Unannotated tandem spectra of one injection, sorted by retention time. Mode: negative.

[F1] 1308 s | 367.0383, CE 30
121.029=999; 203.032=368; 284.267=184; 319.045=173

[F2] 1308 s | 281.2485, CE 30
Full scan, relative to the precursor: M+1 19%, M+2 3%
61.988=5; 116.972=16; 121.029=6; 281.249=999

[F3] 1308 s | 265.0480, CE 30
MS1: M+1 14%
61.898=91; 83.013=110; 121.029=999; 246.785=115

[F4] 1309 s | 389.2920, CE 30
59.014=999

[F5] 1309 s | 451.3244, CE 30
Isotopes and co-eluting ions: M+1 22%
64.922=87; 121.029=999; 134.826=80; 389.904=82

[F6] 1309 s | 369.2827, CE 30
59.014=308; 99.009=440; 182.963=133; 257.772=145; 369.284=999

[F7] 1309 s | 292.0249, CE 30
59.014=268; 61.988=999; 62.911=99; 193.161=252; 248.203=370

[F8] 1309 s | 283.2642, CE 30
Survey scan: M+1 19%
283.183=6; 283.264=999; 283.347=7

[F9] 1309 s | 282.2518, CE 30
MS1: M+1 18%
97.869=50; 196.964=53; 213.000=56; 282.252=999

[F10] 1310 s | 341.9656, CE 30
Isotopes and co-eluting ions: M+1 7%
61.988=141; 68.996=121; 72.765=72; 81.773=78; 112.985=999; 163.637=72; 308.394=59

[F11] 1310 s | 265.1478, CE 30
59.360=121; 74.367=116; 94.417=120; 97.208=126; 121.029=999; 175.551=124; 265.148=598

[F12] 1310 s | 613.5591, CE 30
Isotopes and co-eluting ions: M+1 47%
126.502=187; 143.403=203; 283.264=999; 348.488=188

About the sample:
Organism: Caenorhabditis elegans
MS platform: Thermo Orbitrap ID-X Tribrid
Material: whole worms (day 1 adults)
Genotype: osm-8(dr170) mutant
Medium: NGM plates with OP50, 51 mM NaCl
Time: day 1 adult
Method: negative mode lipidomics, C18
Sample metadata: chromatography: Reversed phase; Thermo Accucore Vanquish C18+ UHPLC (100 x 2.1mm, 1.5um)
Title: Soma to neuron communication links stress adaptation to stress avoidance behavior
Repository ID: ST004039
